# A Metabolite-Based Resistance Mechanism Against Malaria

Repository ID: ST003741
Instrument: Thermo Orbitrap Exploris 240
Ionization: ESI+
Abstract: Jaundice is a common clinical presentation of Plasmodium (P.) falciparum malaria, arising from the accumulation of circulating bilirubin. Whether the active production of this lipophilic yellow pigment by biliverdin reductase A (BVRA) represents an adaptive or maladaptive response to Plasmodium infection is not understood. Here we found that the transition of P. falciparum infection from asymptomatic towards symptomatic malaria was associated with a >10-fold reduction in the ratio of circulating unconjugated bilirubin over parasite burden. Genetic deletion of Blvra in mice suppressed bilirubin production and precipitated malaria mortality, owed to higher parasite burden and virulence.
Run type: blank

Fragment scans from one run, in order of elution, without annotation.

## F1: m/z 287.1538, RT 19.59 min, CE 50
- 180.0809|100
- 177.0677|97
- 81.0703|33
- 181.0890|23
- 97.0050|23
- 99.0814|20

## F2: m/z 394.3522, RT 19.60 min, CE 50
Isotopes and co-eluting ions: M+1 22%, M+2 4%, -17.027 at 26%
- 190.3526|100
- 321.6888|99
- 85.3372|97
- 173.2187|94
- 226.6153|92
- 394.3479|87
- 71.4065|86

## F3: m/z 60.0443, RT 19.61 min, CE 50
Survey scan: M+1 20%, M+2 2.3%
- 60.0443|100
- 43.0178|30
- 42.0338|1

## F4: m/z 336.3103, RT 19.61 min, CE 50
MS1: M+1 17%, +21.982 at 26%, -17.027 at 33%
- 60.0356|100
- 82.0424|94
- 118.0751|90
- 120.1772|87
- 56.1477|83

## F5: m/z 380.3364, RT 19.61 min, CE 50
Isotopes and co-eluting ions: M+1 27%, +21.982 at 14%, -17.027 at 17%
- 228.4317|100
- 195.4877|88
- 162.6139|85

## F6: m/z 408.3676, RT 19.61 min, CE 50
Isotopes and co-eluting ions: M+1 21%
- 58.4552|100
- 63.2636|97
- 56.5343|87
- 54.7549|85
- 84.1074|84
- 50.7350|83
- 123.3708|78
- 53.2776|74
- 56.4478|74

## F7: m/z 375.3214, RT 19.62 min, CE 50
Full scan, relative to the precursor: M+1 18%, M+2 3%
- 277.7040|100
- 105.9762|90
- 290.0659|86
- 320.2724|85
- 91.0413|80

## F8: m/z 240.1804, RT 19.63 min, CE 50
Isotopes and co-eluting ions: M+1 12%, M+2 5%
- 57.6935|100
- 150.8038|86
- 130.7651|84
- 50.8938|83

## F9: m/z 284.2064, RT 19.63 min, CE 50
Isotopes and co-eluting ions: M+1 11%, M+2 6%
- 81.3978|100
- 277.8729|97
- 109.3410|91
- 67.2575|89
- 151.4999|82

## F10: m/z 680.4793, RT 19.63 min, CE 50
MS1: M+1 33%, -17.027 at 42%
- 228.4415|100
- 82.5943|98

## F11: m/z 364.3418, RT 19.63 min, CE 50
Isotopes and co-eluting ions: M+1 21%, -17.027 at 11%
- 228.4147|100
- 86.1017|85
- 98.2381|78
- 248.3857|77
- 77.6122|76
- 78.0328|75
- 129.0941|73
- 125.5256|70

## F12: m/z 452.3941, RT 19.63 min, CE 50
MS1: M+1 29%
- 89.0600|100
- 196.9398|65
- 118.9596|59
- 101.0806|58
- 69.0316|58

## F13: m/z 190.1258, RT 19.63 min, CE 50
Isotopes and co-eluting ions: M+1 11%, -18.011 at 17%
- 49.4010|100
- 52.4054|84
- 114.9305|82

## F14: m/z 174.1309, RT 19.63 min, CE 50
- 41.1420|100
- 77.6888|99
- 55.6008|94
- 55.6044|91
- 43.1671|89
- 46.5635|85
- 41.8667|85

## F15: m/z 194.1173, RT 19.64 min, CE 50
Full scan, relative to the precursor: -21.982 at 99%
- 135.0442|100
- 194.1183|84
- 58.0653|83
- 122.9210|38

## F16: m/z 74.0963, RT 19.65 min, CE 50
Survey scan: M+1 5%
- 74.0964|100
- 46.0650|10

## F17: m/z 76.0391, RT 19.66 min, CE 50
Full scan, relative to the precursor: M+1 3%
- 76.0394|100
- 54.8213|20

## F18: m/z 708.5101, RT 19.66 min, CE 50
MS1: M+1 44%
- 327.0782|100
- 495.2657|91
- 551.3274|91
- 439.2042|82
- 383.1392|81
- 607.3925|44
- 251.0467|18
- 513.3358|12
- 158.8904|11
- 133.0450|11
- 502.4857|11

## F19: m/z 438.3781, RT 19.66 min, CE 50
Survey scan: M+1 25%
- 89.0595|100
- 63.0699|81
- 133.1047|75
- 93.9657|74
- 107.1002|74
- 93.9529|71

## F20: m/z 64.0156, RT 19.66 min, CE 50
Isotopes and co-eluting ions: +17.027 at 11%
- 49.8975|100
- 45.2247|97

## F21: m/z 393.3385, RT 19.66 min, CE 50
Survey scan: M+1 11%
- 322.2552|100
- 175.9747|42
- 279.7235|36
- 145.9559|35

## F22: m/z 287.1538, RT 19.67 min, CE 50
- 177.0673|100
- 180.0811|59
- 181.0894|35
- 97.0050|24
- 75.0318|24
- 94.9384|22

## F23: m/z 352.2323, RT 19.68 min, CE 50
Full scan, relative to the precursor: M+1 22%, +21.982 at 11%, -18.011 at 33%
- 104.7455|100
- 80.6496|95
- 50.8781|93
- 254.5068|88
- 107.3980|86
- 304.8828|86
- 188.1581|80
- 200.6362|79

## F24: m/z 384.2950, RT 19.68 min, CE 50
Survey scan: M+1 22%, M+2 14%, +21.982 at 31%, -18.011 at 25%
- 307.7759|100
- 213.3064|92
- 218.8019|85
- 121.1928|79

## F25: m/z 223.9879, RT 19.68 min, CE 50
- 97.1577|100
- 62.4383|97
- 192.3530|97
- 69.6403|94

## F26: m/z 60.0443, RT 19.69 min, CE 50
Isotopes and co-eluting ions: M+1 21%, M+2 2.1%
- 60.0443|100
- 43.0178|31
- 42.0338|1

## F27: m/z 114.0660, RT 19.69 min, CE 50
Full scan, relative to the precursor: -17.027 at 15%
- 114.0665|100
- 44.0494|76
- 72.0810|19
- 107.9095|17
- 76.8826|15

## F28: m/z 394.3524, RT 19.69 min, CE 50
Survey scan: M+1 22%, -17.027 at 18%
- 89.0597|100
- 79.7358|95
- 112.2653|80
- 54.7180|71

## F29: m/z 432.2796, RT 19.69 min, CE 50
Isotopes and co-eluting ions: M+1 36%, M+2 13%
- 94.9080|100
- 398.4109|91
- 157.3987|87
- 70.8099|86
- 57.8377|85
- 52.9861|84
- 67.4711|82

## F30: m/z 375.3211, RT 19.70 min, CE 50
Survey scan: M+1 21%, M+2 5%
- 110.9972|100
- 77.8189|85
- 57.6835|83
- 280.9066|82
- 60.0681|76

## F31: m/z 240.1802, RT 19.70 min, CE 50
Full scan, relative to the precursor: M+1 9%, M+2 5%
- 57.9553|100
- 55.9672|95
- 66.3959|91
- 56.5377|86
- 99.5183|82

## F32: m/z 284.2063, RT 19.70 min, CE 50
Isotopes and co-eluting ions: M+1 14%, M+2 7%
- 69.6130|100
- 179.4164|99
- 274.6072|94
- 72.7885|84

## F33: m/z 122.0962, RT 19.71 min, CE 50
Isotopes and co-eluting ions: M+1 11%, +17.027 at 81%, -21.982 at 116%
- 122.0963|100
- 118.9348|8

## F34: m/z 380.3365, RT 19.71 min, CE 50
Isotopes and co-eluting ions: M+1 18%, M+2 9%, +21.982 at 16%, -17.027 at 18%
- 56.5051|100
- 50.8259|92

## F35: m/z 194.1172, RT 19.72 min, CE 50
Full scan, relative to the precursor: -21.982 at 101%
- 135.0443|100
- 194.1169|57
- 58.0650|36
- 73.1047|26
- 123.0512|25

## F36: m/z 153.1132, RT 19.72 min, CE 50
- 126.3776|100
- 125.6590|100
- 51.6371|97
- 55.0000|93
- 45.7260|92
- 49.1192|92
- 91.7079|92

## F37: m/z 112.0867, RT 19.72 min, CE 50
- 112.0867|100
- 48.0704|75

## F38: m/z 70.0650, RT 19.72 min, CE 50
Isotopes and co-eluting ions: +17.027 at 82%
- 70.0652|100
- 47.7697|36

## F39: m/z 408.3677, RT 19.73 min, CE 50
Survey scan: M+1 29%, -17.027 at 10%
- 71.0166|100
- 89.0601|97
- 96.8563|92
- 214.7517|91
- 230.2333|90

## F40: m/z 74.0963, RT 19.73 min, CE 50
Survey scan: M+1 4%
- 74.0964|100
- 46.0651|10
